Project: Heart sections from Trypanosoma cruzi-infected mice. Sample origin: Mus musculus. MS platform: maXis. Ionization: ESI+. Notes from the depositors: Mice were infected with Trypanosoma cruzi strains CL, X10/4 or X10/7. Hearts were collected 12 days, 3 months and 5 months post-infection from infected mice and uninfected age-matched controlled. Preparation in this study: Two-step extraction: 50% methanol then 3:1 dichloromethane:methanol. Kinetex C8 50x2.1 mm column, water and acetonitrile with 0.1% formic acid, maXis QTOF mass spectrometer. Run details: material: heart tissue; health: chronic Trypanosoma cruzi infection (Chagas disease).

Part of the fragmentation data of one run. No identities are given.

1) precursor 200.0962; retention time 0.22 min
90.9461 100
146.9639 55
114.9727 52
131.9740 42
128.9524 40
117.9355 34
89.9404 33
125.9625 28
153.9573 27
84.9621 19
113.9654 18
129.0650 18
102.1129 15
151.9570 14
135.9448 13
108.9623 12
118.9435 12
190.9714 12
114.9495 12
106.9337 11
102.9472 10
91.9545 9
158.9616 9
115.9596 8
129.9550 5

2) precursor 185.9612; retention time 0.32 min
174.9866 100
156.9782 47
183.9962 24
138.0079 19
123.0764 18
81.0577 18
116.9780 18
90.9469 16
139.0391 16
175.9856 16
103.0919 15
84.0307 14
102.9689 14
85.0105 13
138.9597 13
82.0118 13
113.0079 13
176.0302 12
168.0085 12
157.0419 11
157.9783 10
161.0141 10
147.0710 9
176.0739 5

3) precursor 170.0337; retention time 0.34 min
152.0712 100
134.0597 93
124.0759 38
119.0297 24
135.0633 18
156.9773 17
137.0469 15
79.0533 12
151.0462 11
151.0612 11
118.0216 10
123.0637 10
121.0333 9
152.0463 9
147.0222 8
88.9508 8
133.0154 8
140.0494 8
81.0583 8
132.0211 8
111.0255 7
84.9619 7
98.9848 6
94.0644 6
152.0244 5
138.8435 4

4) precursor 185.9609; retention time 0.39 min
174.9875 100
175.9877 28
84.9596 22
131.0146 19
116.9716 17
116.0207 16
176.9917 15
97.0647 14
133.9860 13
138.0090 13
140.9634 12
154.0315 12
119.0377 12
166.9809 11
158.9805 11
149.0275 11
171.9257 11
138.9630 10
156.9755 10
179.9901 10
154.9408 10
170.0634 9
172.9534 9
131.9740 8
181.9815 7
103.0452 7
104.9511 6

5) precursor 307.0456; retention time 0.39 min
84.0468 100
170.0636 51
174.9900 49
126.0197 44
112.0541 39
139.0333 38
152.0528 38
147.0457 30
200.0010 30
98.9841 29
137.0465 29
250.8822 27
156.9732 26
183.0370 26
148.0399 25
181.9783 24
186.0103 22
218.0042 22
108.9186 22
154.0412 22
85.0267 20
247.0133 20
142.0316 20
236.9386 18
90.0567 17
119.0195 17
185.0154 17
287.9037 17

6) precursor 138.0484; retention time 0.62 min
110.0342 100
119.0354 48
94.0378 21
82.0397 17
84.0083 16
120.0172 11
92.0262 11
138.0501 8

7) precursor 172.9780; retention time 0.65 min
84.9596 100
102.9717 45
145.0149 12
89.9404 12
102.9560 12
126.9208 11
114.9690 11
109.0266 9
146.9988 9
120.9805 8
147.0486 6
154.9477 5

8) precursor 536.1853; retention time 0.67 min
136.0621 100
137.0460 18
268.1062 14

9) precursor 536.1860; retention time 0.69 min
136.0623 100
137.0463 46
268.1077 12
119.0349 4
138.0469 3

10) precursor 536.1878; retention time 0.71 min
136.0620 100
137.0477 25
268.1031 11
152.0581 4

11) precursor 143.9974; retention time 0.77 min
84.9599 100
84.0452 27
102.9723 26
126.0364 14
74.9743 11
112.9360 10
98.9665 8
134.1736 6
105.9522 5

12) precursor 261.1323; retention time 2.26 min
261.1357 100
123.0822 33
84.0805 25
151.0343 24
187.0896 23
191.0601 23
188.0132 22
132.0892 22
119.0377 21
254.1752 20
188.9274 19
193.0424 19
83.0483 19
158.0720 19
97.0300 18
120.0844 18
168.9985 18
123.0151 17
143.0381 17
183.0137 17
243.0678 17
91.0544 17
96.0814 17
105.0736 17
127.0769 17
140.8985 17
173.0883 17
99.9481 16
